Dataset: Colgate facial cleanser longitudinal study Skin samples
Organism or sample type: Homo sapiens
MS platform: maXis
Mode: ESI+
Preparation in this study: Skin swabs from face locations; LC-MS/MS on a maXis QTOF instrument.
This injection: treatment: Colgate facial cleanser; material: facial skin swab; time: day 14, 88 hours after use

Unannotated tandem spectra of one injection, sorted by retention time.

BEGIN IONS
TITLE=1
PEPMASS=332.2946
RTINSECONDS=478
332.298 100
250.216 30
196.172 24
145.087 21
83.088 19
137.131 19
122.098 17
177.157 16
289.136 16
100.072 14
193.186 14
236.202 14
239.237 14
270.287 13
121.099 13
175.143 13
272.164 11
222.186 10
END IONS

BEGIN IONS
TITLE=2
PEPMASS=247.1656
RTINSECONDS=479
124.086 100
165.113 12
189.129 6
206.135 5
END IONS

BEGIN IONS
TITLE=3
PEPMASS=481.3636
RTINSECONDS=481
481.363 100
479.336 29
479.366 23
463.388 13
223.128 12
463.417 11
85.030 7
464.398 7
161.088 6
309.260 5
99.080 5
209.133 4
223.090 4
479.270 4
265.133 4
296.188 4
207.091 4
237.120 4
END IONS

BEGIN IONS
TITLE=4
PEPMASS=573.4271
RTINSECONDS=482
573.432 100
571.385 21
119.083 12
571.450 12
515.314 11
308.195 10
333.187 9
523.285 9
171.106 9
206.110 9
306.202 9
189.161 9
99.045 9
252.261 9
301.172 9
373.061 9
570.437 8
571.259 8
END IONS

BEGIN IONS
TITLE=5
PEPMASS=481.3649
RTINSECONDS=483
481.362 100
479.346 20
463.402 9
239.143 5
464.400 5
211.126 5
103.081 5
192.100 4
479.414 4
95.090 4
328.215 4
123.079 3
176.077 3
209.113 3
379.205 3
479.248 3
231.210 3
478.177 3
END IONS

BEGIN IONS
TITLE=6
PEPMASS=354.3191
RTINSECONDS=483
331.310 100
349.320 28
338.347 27
307.266 27
107.057 23
131.091 22
257.143 19
217.193 19
352.182 19
121.064 18
117.072 16
332.308 16
308.291 15
295.272 15
97.061 15
313.295 14
129.056 13
351.288 13
END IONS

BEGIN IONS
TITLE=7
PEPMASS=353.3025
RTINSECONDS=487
353.300 100
331.302 75
289.259 16
107.084 14
177.133 14
233.076 12
95.090 11
307.261 11
195.029 10
351.157 6
111.115 4
END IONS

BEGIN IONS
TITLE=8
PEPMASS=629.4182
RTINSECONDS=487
629.420 100
363.158 11
571.414 6
585.418 4
315.295 3
627.404 3
187.095 3
364.165 3
591.441 3
265.170 3
511.374 3
626.426 2
185.131 2
215.140 2
149.059 2
609.443 2
299.140 2
435.267 2
END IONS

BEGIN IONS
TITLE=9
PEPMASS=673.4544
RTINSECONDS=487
673.459 100
671.502 28
555.432 26
327.145 21
671.454 20
180.107 16
417.220 15
145.053 15
177.121 14
105.070 13
323.258 12
407.201 12
457.089 12
151.078 12
150.990 11
148.118 11
318.109 11
514.352 11
END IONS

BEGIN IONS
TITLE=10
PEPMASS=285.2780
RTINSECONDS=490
101.060 100
163.144 85
268.209 83
141.117 77
131.108 76
185.129 76
151.149 74
283.267 74
269.240 52
END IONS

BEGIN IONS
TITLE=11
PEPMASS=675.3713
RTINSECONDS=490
675.367 100
673.467 14
175.128 12
401.287 11
233.172 10
145.048 7
672.457 6
402.287 5
127.036 5
555.421 5
203.102 5
115.074 4
117.090 4
392.212 4
231.129 4
595.426 4
556.432 4
401.221 4
END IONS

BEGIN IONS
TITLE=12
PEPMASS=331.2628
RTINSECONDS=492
331.267 100
329.156 21
295.238 20
215.178 18
219.141 16
190.131 16
105.068 15
301.112 14
313.124 14
294.291 13
197.136 12
111.115 12
265.219 12
189.161 11
177.166 10
175.152 9
213.161 8
269.223 7
END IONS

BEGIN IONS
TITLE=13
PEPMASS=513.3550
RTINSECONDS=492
297.221 100
339.227 47
123.043 27
298.223 21
398.272 19
211.092 13
511.352 13
511.261 12
397.262 11
117.088 11
173.156 10
281.266 10
355.264 10
146.938 9
270.246 9
370.254 9
132.088 9
177.169 9
END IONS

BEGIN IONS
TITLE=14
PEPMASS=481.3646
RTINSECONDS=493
481.365 100
479.345 29
251.157 7
98.071 7
344.024 6
169.093 5
192.039 5
312.221 5
377.210 5
241.123 5
384.328 4
297.072 4
99.080 4
314.320 4
361.306 4
479.243 4
177.123 4
223.137 4
END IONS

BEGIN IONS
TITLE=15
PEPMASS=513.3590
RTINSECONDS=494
494.454 100
297.216 64
355.261 44
298.216 42
209.135 40
354.312 35
204.083 34
313.163 34
266.245 33
123.042 32
511.422 31
390.272 30
280.263 27
495.464 24
122.101 23
192.107 23
249.144 23
209.088 22
END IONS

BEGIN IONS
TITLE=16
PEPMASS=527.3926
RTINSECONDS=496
527.393 100
525.396 6
227.199 6
227.134 4
126.070 3
191.107 3
251.200 3
177.961 3
312.259 3
511.408 3
181.075 3
263.239 3
254.249 3
525.269 3
228.076 3
399.254 3
153.164 2
525.220 2
END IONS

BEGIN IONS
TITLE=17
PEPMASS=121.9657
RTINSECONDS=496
121.967 100
103.959 10
END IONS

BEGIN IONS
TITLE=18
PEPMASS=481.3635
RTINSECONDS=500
481.366 100
479.351 23
478.370 10
204.140 9
231.124 7
201.159 7
441.329 6
463.392 6
117.091 6
133.103 6
204.079 6
435.231 6
479.418 6
201.176 6
139.116 5
169.101 5
466.323 5
110.106 5
END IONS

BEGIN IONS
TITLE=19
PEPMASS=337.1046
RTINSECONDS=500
221.116 100
219.175 83
335.229 68
335.187 51
END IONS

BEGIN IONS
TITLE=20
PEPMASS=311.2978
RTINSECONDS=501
270.275 100
97.100 78
242.226 65
95.087 61
276.284 61
181.157 58
196.185 52
276.269 52
243.224 51
231.871 47
177.125 46
237.109 44
274.221 43
293.280 40
277.247 39
98.099 34
125.129 34
295.162 19
END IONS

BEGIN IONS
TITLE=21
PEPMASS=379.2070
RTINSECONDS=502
379.203 100
377.307 15
174.014 10
338.162 7
95.048 6
186.146 5
200.051 5
319.115 5
267.119 5
175.012 4
102.099 4
177.967 4
252.267 4
181.116 4
377.263 4
269.106 4
215.177 4
377.176 4
END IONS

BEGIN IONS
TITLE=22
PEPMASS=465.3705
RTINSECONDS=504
465.366 100
463.342 97
109.056 19
445.366 19
159.113 17
133.087 16
271.243 15
193.108 14
263.190 14
147.118 14
311.274 14
393.272 13
449.250 13
257.236 12
319.221 12
243.134 11
422.975 11
463.389 11
END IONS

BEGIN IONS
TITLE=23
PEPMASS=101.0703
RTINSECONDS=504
101.070 100
100.075 35
100.945 12
101.363 5
END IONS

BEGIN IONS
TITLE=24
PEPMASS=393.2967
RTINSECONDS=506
393.295 100
149.023 36
167.035 18
113.130 6
279.161 4
150.025 3
274.918 3
114.138 3
123.119 3
157.127 3
391.212 3
391.283 2
115.074 2
99.080 2
169.046 2
292.269 2
145.098 2
153.160 2
END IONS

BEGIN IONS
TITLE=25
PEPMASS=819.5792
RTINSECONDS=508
819.582 100
817.642 11
817.541 10
816.646 10
293.132 6
427.320 4
816.584 4
757.505 4
177.111 4
140.085 4
337.203 4
815.517 4
367.180 3
541.431 3
183.214 3
510.383 3
199.147 3
381.195 3
END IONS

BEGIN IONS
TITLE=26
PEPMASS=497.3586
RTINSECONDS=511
497.356 100
356.259 15
355.254 15
297.224 13
166.096 13
495.323 12
243.218 11
125.094 10
97.101 9
236.235 9
482.448 9
109.069 8
123.039 8
203.127 8
257.211 7
298.219 7
495.247 7
374.267 7
END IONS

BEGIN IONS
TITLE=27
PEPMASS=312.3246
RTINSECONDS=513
312.322 100
271.263 40
107.086 20
217.153 17
97.099 16
169.153 15
END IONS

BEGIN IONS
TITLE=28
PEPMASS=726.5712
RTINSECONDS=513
227.200 100
726.571 62
183.101 10
289.183 9
228.200 8
201.189 8
177.116 6
265.152 6
97.033 6
665.515 6
609.423 6
311.218 5
295.116 5
233.151 5
135.102 4
252.191 4
723.423 4
723.561 4
END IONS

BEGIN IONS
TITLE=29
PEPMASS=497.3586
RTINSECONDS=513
497.361 100
183.099 20
119.085 17
495.340 15
236.237 15
480.442 13
441.814 12
281.870 12
293.201 11
118.086 11
195.102 11
109.056 11
313.040 11
229.090 10
495.426 10
268.276 10
173.124 10
230.151 10
END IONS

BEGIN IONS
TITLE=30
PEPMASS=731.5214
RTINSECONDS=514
731.530 100
175.134 13
97.070 9
729.505 8
453.258 8
450.217 8
349.160 7
728.495 7
117.097 7
115.068 6
295.203 6
419.345 6
125.091 6
233.187 6
407.187 6
698.577 6
195.093 6
217.025 5
END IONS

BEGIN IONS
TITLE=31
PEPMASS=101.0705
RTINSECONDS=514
101.071 100
100.947 13
100.074 9
101.508 5
END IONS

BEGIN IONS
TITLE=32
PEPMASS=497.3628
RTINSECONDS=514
497.360 100
355.257 22
236.236 22
495.345 18
195.102 17
135.083 14
480.459 13
225.151 12
480.434 11
197.226 11
341.246 11
495.287 10
359.201 10
110.070 10
283.146 10
331.233 10
233.190 9
371.261 9
END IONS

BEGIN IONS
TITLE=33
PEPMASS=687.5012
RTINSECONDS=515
687.502 100
685.501 2
684.555 1
487.323 1
227.198 1
87.043 1
685.346 1
END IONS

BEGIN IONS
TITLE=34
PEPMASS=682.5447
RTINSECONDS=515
227.200 100
682.542 93
228.205 35
233.177 7
679.459 6
239.162 6
203.129 6
359.274 6
229.207 5
95.049 5
349.250 5
273.193 5
271.226 5
313.152 5
243.901 5
537.421 5
183.115 4
465.368 4
END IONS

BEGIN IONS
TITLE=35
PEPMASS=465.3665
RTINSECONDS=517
465.367 100
463.345 23
447.415 16
123.081 15
432.411 12
425.352 11
99.045 11
85.063 11
463.250 10
251.098 10
123.045 10
463.399 9
297.090 9
341.337 9
253.133 8
139.111 8
121.065 8
161.125 8
END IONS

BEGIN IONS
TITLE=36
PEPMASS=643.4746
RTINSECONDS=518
643.474 100
641.514 1
227.200 1
443.301 1
641.466 1
628.556 1
201.167 1
262.261 1
345.162 1
323.134 1
133.087 1
570.506 1
640.921 1
281.243 1
192.106 1
200.078 1
430.258 1
641.407 1
END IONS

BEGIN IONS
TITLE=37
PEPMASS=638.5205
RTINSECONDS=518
227.199 100
638.517 67
228.202 21
636.474 7
621.483 6
323.257 6
310.964 6
267.113 6
169.052 5
101.070 5
176.109 5
242.166 5
225.182 5
271.240 5
111.084 5
313.183 5
621.515 5
117.089 5
END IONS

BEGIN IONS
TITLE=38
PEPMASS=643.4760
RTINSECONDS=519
643.472 100
641.435 9
641.513 9
117.087 7
203.121 7
411.362 6
202.144 6
167.065 6
123.082 5
99.040 5
228.203 5
626.415 5
347.215 5
179.105 4
189.110 4
619.449 4
358.218 4
274.146 4
END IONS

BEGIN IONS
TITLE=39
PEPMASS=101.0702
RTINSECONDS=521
101.072 100
100.112 13
100.053 10
100.075 8
END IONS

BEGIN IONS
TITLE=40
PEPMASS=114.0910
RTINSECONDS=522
114.091 100
83.061 14
END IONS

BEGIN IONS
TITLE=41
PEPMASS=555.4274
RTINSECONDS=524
555.423 100
227.128 3
261.227 3
191.115 3
536.554 3
181.127 3
296.237 3
537.420 3
553.429 3
218.201 2
163.147 2
493.421 2
300.247 2
553.377 2
223.061 2
127.076 2
251.196 2
269.260 2
END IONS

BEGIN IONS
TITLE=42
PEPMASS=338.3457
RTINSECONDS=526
338.345 100
100.076 28
336.269 21
95.088 17
198.181 13
226.221 13
321.315 13
125.129 13
219.205 10
166.162 9
END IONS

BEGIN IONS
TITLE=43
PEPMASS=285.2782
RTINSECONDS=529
257.247 100
285.281 95
258.251 26
275.254 24
239.202 16
89.058 15
109.094 10
166.073 10
245.192 9
123.119 9
249.255 9
211.168 8
207.140 7
95.083 3
END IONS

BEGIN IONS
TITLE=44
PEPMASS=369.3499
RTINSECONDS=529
355.066 100
351.372 57
247.233 42
367.340 41
147.110 38
259.243 38
135.115 35
215.180 34
228.235 32
136.116 32
163.149 31
303.301 31
219.209 31
175.140 30
123.081 29
251.064 29
268.129 29
109.098 27
END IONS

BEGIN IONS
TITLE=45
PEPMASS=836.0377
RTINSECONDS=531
808.002 100
245.929 85
832.584 79
635.966 78
180.078 70
175.129 63
99.041 55
282.142 50
381.156 50
289.200 50
351.741 49
178.162 45
249.165 44
433.288 44
473.350 43
211.135 42
87.047 42
157.127 41
END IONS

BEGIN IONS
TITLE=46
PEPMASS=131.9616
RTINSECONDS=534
121.964 100
131.960 18
86.100 14
123.965 8
END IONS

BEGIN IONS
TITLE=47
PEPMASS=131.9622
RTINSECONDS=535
121.965 100
103.957 28
131.960 21
89.936 21
114.054 20
END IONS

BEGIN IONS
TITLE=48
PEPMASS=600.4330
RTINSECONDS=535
115.111 100
173.152 98
117.090 64
231.189 45
175.131 42
233.171 37
124.088 34
101.094 28
234.174 24
291.213 23
243.175 22
116.115 19
367.266 15
247.187 14
235.137 14
251.182 14
349.255 12
191.164 11
END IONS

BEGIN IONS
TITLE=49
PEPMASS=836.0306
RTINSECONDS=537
836.041 100
807.995 56
203.147 25
247.010 24
241.211 23
509.351 23
320.923 22
676.967 22
173.152 21
378.263 20
175.126 19
591.372 19
269.244 18
451.940 18
231.206 17
319.941 17
133.085 17
281.233 17
END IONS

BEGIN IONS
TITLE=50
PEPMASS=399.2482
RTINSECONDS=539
299.158 100
399.245 82
199.077 69
209.037 33
211.170 33
271.242 30
271.154 29
382.378 29
397.459 28
283.241 27
161.128 25
110.105 25
286.899 24
338.287 18
396.273 18
397.199 17
101.093 11
381.368 11
END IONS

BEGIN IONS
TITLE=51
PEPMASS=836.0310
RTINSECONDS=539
836.022 100
117.090 74
808.002 71
233.135 30
495.295 27
249.894 26
339.237 26
312.928 25
225.162 24
325.297 23
265.147 23
201.116 22
539.449 21
262.168 21
695.994 20
177.128 20
371.235 20
520.119 20
END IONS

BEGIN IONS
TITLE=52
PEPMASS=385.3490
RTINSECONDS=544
385.352 100
383.331 49
199.151 29
211.146 26
229.193 24
151.112 23
219.175 23
96.089 22
97.099 22
260.215 22
207.204 22
201.169 21
123.120 20
195.179 20
243.115 20
189.164 20
124.089 19
207.181 19
END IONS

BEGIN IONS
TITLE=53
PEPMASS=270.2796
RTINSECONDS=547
109.106 100
191.151 74
145.105 66
164.832 15
END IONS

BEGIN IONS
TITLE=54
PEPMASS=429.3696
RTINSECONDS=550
165.090 100
427.406 99
215.142 68
427.285 68
109.099 60
97.066 57
207.168 51
391.260 51
151.143 50
411.357 45
192.114 45
154.105 41
177.090 41
229.189 40
191.178 38
369.190 34
95.081 34
314.286 33
END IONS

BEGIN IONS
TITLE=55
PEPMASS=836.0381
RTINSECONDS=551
836.033 100
233.171 37
808.001 31
117.090 31
175.131 23
337.978 21
675.996 21
291.225 20
231.154 17
187.148 17
655.983 17
99.078 17
118.095 16
203.126 16
575.481 15
227.193 14
679.448 13
101.095 13
END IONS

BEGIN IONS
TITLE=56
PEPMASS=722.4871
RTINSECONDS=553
663.454 100
607.389 52
551.324 38
664.454 33
495.266 29
383.137 21
439.201 18
608.399 16
496.270 15
665.455 12
552.334 11
441.206 9
440.209 8
609.389 7
384.137 7
327.076 6
141.123 5
307.113 4
END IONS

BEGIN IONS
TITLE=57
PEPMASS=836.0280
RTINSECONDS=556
836.037 100
807.988 68
675.984 40
203.127 36
655.992 32
580.419 29
295.260 28
658.458 28
115.109 27
465.333 26
319.217 25
227.159 25
575.516 24
563.978 23
277.949 23
127.145 22
461.951 22
564.949 22
END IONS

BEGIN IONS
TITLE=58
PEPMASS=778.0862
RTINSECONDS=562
693.991 100
778.084 38
736.037 29
541.966 17
694.990 12
561.974 11
521.971 9
429.955 9
737.046 7
696.000 7
449.959 6
542.964 6
285.193 6
136.020 6
533.334 6
776.584 6
230.940 5
495.257 5
END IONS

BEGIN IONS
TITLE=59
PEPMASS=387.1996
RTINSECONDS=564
387.199 100
99.050 22
81.087 20
177.168 19
171.027 17
159.119 16
177.129 15
285.010 14
174.997 12
357.381 11
311.274 10
329.003 10
385.286 9
385.341 3
END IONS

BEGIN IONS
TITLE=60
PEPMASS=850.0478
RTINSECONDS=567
808.003 100
850.049 32
809.003 17
675.989 7
291.222 6
543.962 6
175.121 6
810.007 5
563.966 5
115.072 4
359.953 4
564.986 4
412.930 4
655.963 4
227.933 3
245.936 3
299.925 3
431.944 3
END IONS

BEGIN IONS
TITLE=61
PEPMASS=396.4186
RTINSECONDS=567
173.133 100
113.057 95
311.152 77
299.158 68
169.086 67
394.364 64
159.110 60
356.169 59
127.107 56
378.262 56
124.085 47
336.276 47
255.104 45
322.173 45
203.080 42
END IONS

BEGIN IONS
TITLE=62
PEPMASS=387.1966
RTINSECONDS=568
387.198 100
385.249 32
99.048 30
185.081 25
208.027 22
385.348 18
327.000 16
328.200 14
368.340 14
355.207 13
367.159 13
385.178 12
246.158 11
385.465 10
220.271 6
END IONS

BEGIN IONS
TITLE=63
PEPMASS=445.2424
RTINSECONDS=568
445.246 100
443.327 34
167.182 29
265.148 24
229.132 23
160.118 23
400.220 18
359.183 14
223.054 13
343.189 13
206.122 12
443.248 11
243.173 8
END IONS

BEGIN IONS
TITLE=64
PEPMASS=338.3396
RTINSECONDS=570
338.337 100
336.821 22
114.095 21
279.231 20
109.064 19
303.306 16
109.104 14
268.258 14
172.120 13
263.217 13
321.324 11
249.137 11
298.109 10
322.313 6
335.657 5
85.067 5
END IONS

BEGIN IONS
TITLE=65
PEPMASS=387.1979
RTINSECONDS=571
387.199 100
385.250 21
311.220 20
187.089 18
137.095 18
327.099 17
305.238 17
206.154 13
135.116 13
327.129 13
331.263 13
258.087 12
95.086 11
341.197 11
283.185 9
329.011 8
367.124 8
362.819 7
END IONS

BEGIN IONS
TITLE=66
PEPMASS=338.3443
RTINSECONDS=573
338.341 100
321.322 37
156.139 22
194.122 22
112.044 22
336.065 19
109.098 17
215.090 17
277.172 16
238.269 15
322.318 14
321.271 8
219.211 8
END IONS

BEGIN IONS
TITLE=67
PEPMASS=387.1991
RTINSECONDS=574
387.196 100
385.257 27
97.101 16
330.001 12
343.199 12
349.201 12
327.006 12
337.203 10
385.180 10
137.098 9
385.295 9
331.163 9
297.207 8
237.137 8
371.226 8
303.193 7
341.197 6
371.312 6
END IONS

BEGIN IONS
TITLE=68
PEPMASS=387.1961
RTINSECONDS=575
387.195 100
385.257 42
247.043 21
99.047 20
385.182 20
241.157 17
155.073 17
112.058 16
187.145 16
225.042 16
295.197 15
259.158 12
267.207 11
125.022 8
341.190 8
346.168 6
END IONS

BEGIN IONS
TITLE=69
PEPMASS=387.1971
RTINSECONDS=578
387.198 100
147.127 28
385.270 28
342.210 24
197.091 21
271.232 18
104.034 18
322.340 17
299.059 17
370.257 16
385.309 16
344.071 15
321.278 14
385.201 13
346.146 13
326.207 12
249.115 5
381.968 5
END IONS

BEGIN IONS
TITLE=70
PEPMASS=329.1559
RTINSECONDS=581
329.156 100
223.133 25
265.880 19
245.232 19
256.121 19
193.129 18
287.139 16
234.153 15
327.173 15
285.220 14
301.185 14
165.051 13
311.218 13
309.219 13
306.910 11
308.216 11
156.135 10
97.064 7
END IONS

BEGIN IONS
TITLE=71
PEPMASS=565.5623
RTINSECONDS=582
282.276 100
565.555 94
310.306 90
311.309 51
283.282 32
281.294 21
123.083 14
312.309 13
265.108 11
95.084 9
124.085 9
227.160 9
299.305 8
127.110 7
219.210 7
563.551 7
181.089 7
313.276 6
END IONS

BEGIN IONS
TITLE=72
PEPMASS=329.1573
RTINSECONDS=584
329.155 100
255.115 34
211.160 23
270.285 21
327.224 21
200.199 20
281.900 19
183.104 19
275.165 18
263.879 5
END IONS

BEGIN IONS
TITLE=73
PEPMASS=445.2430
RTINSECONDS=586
445.237 100
443.320 48
149.117 25
97.099 21
213.161 21
429.093 20
165.089 19
139.073 18
341.190 18
399.235 18
219.172 17
360.023 16
443.266 13
306.224 12
201.088 12
367.317 12
431.075 12
409.177 10
END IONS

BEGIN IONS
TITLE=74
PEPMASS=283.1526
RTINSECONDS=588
265.170 100
153.079 93
149.094 77
238.120 65
166.130 64
209.110 64
225.106 59
225.145 59
279.901 58
233.902 48
124.082 41
238.876 41
221.872 35
265.239 14
END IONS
